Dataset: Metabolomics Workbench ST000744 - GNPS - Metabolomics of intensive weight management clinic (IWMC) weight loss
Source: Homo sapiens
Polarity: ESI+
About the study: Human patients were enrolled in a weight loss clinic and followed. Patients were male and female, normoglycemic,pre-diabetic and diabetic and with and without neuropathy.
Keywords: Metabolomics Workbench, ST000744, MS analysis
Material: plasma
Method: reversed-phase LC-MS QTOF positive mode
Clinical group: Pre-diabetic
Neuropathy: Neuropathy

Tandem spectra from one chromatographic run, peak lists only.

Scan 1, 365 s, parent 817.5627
806.5701 ... 100 | 184.0729 ... 19 | 769.4794 ... 14 | 807.5750 ... 11 | 645.4841 ... 10 | 808.5756 ... 5 | 809.5787 ... 4.

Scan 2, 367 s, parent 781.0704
184.0726 ... 100 | 754.5388 ... 31 | 755.5439 ... 25 | 733.5597 ... 23 | 732.5547 ... 21 | 185.0763 ... 6 | 722.5007 ... 6 | 722.4728 ... 6 | 550.3289 ... 6 | 645.4783 ... 6 | 696.4506 ... 5 | 478.3260 ... 5 | 516.5300 ... 5 | 721.4907 ... 5 | 623.5139 ... 4 | 575.5117 ... 4 | 695.4752 ... 4 | 598.4852 ... 4 | 734.5569 ... 4 | 770.4885 ... 4 | 779.0533 ... 4 | 597.4670 ... 4 | 534.5219 ... 4 | 652.9262 ... 4 | 646.4945 ... 3 | 146.9814 ... 3.

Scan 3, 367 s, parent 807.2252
184.0721 ... 100 | 185.0749 ... 31 | 804.9977 ... 11 | 124.9994 ... 8 | 86.0969 ... 3.

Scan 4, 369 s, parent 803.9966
745.4764 ... 100 | 621.4849 ... 93 | 783.5784 ... 33 | 184.0731 ... 26 | 782.5704 ... 26 | 784.5745 ... 13 | 758.5684 ... 10 | 599.5090 ... 7 | 185.0740 ... 4.

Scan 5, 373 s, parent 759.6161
184.0725 ... 100 | 185.0749 ... 42 | 757.1535 ... 23 | 124.9997 ... 11 | 184.9618 ... 7 | 497.3424 ... 6 | 184.8565 ... 6 | 86.0973 ... 5 | 496.3384 ... 4 | 576.5083 ... 3.

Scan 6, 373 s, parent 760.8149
184.0728 ... 100 | 185.0756 ... 57 | 186.0775 ... 34 | 758.1551 ... 11 | 125.0000 ... 8 | 86.0976 ... 3.

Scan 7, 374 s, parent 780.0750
721.4772 ... 100 | 759.5724 ... 89 | 597.4851 ... 75 | 758.5707 ... 61 | 184.0730 ... 49 | 760.5753 ... 49 | 575.5034 ... 20 | 146.9799 ... 7.

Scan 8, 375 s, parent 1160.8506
780.5546 ... 100 | 1160.8483 ... 85 | 758.5683 ... 71 | 804.5548 ... 56 | 781.5580 ... 55 | 759.5724 ... 41 | 782.5720 ... 40 | 805.5573 ... 26 | 184.0730 ... 10 | 783.6041 ... 10 | 783.5831 ... 8 | 783.5589 ... 5 | 597.4843 ... 4 | 722.4628 ... 3 | 722.4913 ... 3 | 781.5024 ... 3.

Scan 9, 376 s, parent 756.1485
184.0731 ... 100 | 185.0766 ... 9.

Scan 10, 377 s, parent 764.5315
579.5350 ... 100 | 764.5355 ... 65 | 623.5042 ... 54.

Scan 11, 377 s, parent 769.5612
580.5389 ... 100 | 758.5693 ... 42 | 184.0730 ... 16 | 579.5353 ... 10 | 752.5513 ... 8 | 721.4819 ... 6 | 597.4875 ... 4 | 759.5767 ... 4.

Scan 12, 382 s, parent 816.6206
758.5740 ... 100 | 184.0728 ... 18.

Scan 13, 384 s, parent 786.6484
184.0725 ... 100 | 185.0755 ... 54 | 186.0771 ... 27 | 784.0842 ... 13 | 124.9993 ... 6.

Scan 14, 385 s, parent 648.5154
337.2739 ... 100 | 613.4832 ... 74 | 648.5173 ... 65 | 631.4950 ... 23 | 339.2865 ... 17 | 631.5277 ... 4.

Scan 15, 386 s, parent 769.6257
580.5388 ... 100 | 184.0731 ... 18 | 628.5289 ... 10 | 579.5304 ... 10 | 752.5552 ... 9.

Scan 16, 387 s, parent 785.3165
184.0723 ... 100 | 185.0747 ... 36 | 783.0864 ... 16 | 124.9996 ... 9 | 86.0972 ... 4 | 184.9608 ... 3.

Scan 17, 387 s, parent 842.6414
784.5857 ... 100 | 842.6375 ... 24 | 184.0730 ... 11.

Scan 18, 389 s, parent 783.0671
184.0729 ... 100 | 185.0771 ... 7.

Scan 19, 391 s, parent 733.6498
184.0728 ... 100 | 185.0757 ... 37 | 186.0770 ... 15 | 715.6003 ... 7 | 124.9989 ... 3.

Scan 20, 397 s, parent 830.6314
772.5872 ... 100 | 830.6348 ... 36 | 184.0734 ... 21 | 771.4885 ... 11 | 647.5029 ... 7 | 743.5635 ... 4 | 760.5710 ... 3 | 647.5201 ... 3.

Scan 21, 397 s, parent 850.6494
792.5984 ... 100 | 184.0756 ... 17 | 763.5986 ... 11.

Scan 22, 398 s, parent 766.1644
625.5187 ... 100 | 184.0726 ... 44 | 581.5450 ... 11 | 707.4927 ... 6 | 526.3329 ... 3 | 341.3054 ... 3.

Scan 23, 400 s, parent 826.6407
826.6469 ... 100 | 768.5914 ... 59 | 184.0725 ... 21 | 808.6694 ... 5 | 766.5941 ... 4 | 808.6380 ... 3 | 185.0767 ... 2.

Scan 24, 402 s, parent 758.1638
184.0733 ... 100 | 185.0760 ... 10 | 740.6173 ... 3.

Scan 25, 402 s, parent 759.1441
184.0732 ... 100 | 185.0760 ... 17.

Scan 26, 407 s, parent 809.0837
184.0729 ... 100 | 750.5137 ... 9 | 749.5133 ... 6 | 626.5160 ... 5 | 791.6390 ... 5 | 625.5203 ... 5 | 786.6010 ... 4.

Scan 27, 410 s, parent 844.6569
786.6033 ... 100 | 844.6467 ... 29 | 184.0726 ... 12.

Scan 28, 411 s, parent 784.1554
184.0725 ... 100 | 185.0761 ... 6.

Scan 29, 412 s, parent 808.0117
749.5071 ... 100 | 625.5144 ... 87 | 787.6042 ... 46 | 184.0727 ... 44 | 786.6044 ... 40 | 603.5374 ... 19 | 788.6147 ... 17 | 146.9817 ... 8.

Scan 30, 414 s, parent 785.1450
184.0730 ... 100 | 185.0760 ... 8.

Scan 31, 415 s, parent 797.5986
184.0735 ... 100 | 786.6044 ... 55 | 608.5709 ... 26 | 185.0764 ... 12 | 749.5103 ... 7 | 787.6057 ... 6 | 625.5203 ... 5 | 795.0889 ... 4.

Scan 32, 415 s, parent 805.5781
805.5765 ... 100 | 502.3317 ... 7 | 184.0728 ... 7 | 746.5402 ... 5 | 506.3621 ... 5 | 663.4445 ... 3 | 603.5324 ... 3 | 185.0762 ... 2 | 786.6218 ... 1 | 786.5966 ... 1 | 718.5767 ... 1 | 502.2574 ... 1 | 622.5375 ... 1 | 622.5712 ... 1 | 787.6270 ... 1 | 665.4689 ... 1 | 186.0799 ... 1 | 765.5064 ... 1 | 506.2844 ... 1.

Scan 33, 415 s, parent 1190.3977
808.5841 ... 100 | 786.6008 ... 79 | 1190.3809 ... 62 | 787.5995 ... 18 | 809.5851 ... 16 | 184.0738 ... 6.

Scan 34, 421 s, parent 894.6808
836.6202 ... 100 | 184.0746 ... 8.

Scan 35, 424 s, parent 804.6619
746.6082 ... 100 | 804.6563 ... 27 | 184.0717 ... 12.

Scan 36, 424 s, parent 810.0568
184.0730 ... 100.

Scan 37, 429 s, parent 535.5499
265.2726 ... 100 | 264.2684 ... 89 | 517.5204 ... 23 | 282.2798 ... 13 | 283.2837 ... 13 | 253.2701 ... 8 | 252.2704 ... 8 | 505.5206 ... 7.

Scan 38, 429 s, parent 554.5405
536.5323 ... 100 | 265.2723 ... 35 | 554.5433 ... 26 | 264.2692 ... 21 | 266.2741 ... 18 | 518.5209 ... 11 | 283.2827 ... 4.

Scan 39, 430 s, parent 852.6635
794.6024 ... 100 | 852.6531 ... 52 | 184.0732 ... 13 | 574.5244 ... 10.

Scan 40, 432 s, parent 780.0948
639.5622 ... 100 | 638.5665 ... 55 | 184.0725 ... 17 | 390.3096 ... 11 | 721.5213 ... 9 | 780.0994 ... 7 | 637.5731 ... 7 | 389.3116 ... 5 | 611.5369 ... 5 | 637.5252 ... 5 | 391.2755 ... 5 | 721.4661 ... 5 | 392.3019 ... 5 | 359.3110 ... 4 | 597.4999 ... 4 | 772.6075 ... 4 | 388.2913 ... 4 | 391.3079 ... 3 | 169.1965 ... 3 | 763.5398 ... 3.

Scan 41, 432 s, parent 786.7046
184.0729 ... 100 | 185.0760 ... 33 | 768.6485 ... 13 | 784.1478 ... 8 | 124.9998 ... 5.

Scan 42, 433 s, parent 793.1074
793.1055 ... 100 | 184.0727 ... 66 | 652.5492 ... 27 | 608.5563 ... 24 | 185.0739 ... 23 | 186.0758 ... 19 | 651.5363 ... 15 | 734.5097 ... 11 | 786.5902 ... 11 | 579.5443 ... 9 | 734.5809 ... 8 | 733.4999 ... 8 | 786.6632 ... 8 | 651.5522 ... 7 | 733.5280 ... 6 | 657.9814 ... 6 | 187.0773 ... 5 | 774.5546 ... 5 | 492.3648 ... 4 | 607.5679 ... 4 | 588.5531 ... 4 | 127.0025 ... 3 | 124.9980 ... 3 | 186.0905 ... 3 | 785.5864 ... 3 | 784.5859 ... 3 | 774.5212 ... 3 | 735.6480 ... 3.

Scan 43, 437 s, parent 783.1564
184.0734 ... 100 | 642.5535 ... 14 | 724.5632 ... 14 | 185.0781 ... 11 | 600.5744 ... 5 | 124.9958 ... 3 | 781.0600 ... 3.

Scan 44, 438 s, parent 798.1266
184.0739 ... 100 | 657.5725 ... 11 | 185.0769 ... 9 | 788.6140 ... 7 | 780.6406 ... 6 | 785.6638 ... 6 | 656.5707 ... 5 | 789.6057 ... 4.

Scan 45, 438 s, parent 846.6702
788.6173 ... 100 | 184.0729 ... 15.

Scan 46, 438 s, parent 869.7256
811.6677 ... 100 | 184.0727 ... 15 | 869.7170 ... 14.

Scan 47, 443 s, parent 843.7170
785.6532 ... 100 | 787.6021 ... 55 | 184.0728 ... 33 | 785.5844 ... 14 | 784.5478 ... 8 | 783.6451 ... 4 | 786.6221 ... 4 | 660.5461 ... 3.

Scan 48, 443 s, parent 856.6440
856.6423 ... 100 | 798.6309 ... 30 | 184.0727 ... 12 | 796.6224 ... 1 | 797.5224 ... 1 | 796.6569 ... 1.

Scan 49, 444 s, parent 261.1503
98.9757 ... 100 | 141.0041 ... 23 | 158.9957 ... 22 | 159.9981 ... 22 | 140.0013 ... 21 | 99.9784 ... 20 | 159.0328 ... 19 | 160.0383 ... 17 | 220.0594 ... 14 | 201.0591 ... 11 | 200.0441 ... 11 | 200.0641 ... 9 | 202.1125 ... 8 | 144.0787 ... 7 | 141.0389 ... 7 | 261.1529 ... 6 | 160.0287 ... 6 | 226.1498 ... 6 | 208.1736 ... 5 | 140.9860 ... 5 | 244.1619 ... 5 | 178.0576 ... 4 | 178.1002 ... 4 | 149.0932 ... 4 | 219.0785 ... 3 | 184.1076 ... 3.

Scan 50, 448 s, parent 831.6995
831.6924 ... 100 | 773.6535 ... 36 | 184.0727 ... 23.

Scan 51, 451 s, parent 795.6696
736.5635 ... 100 | 612.5710 ... 52.
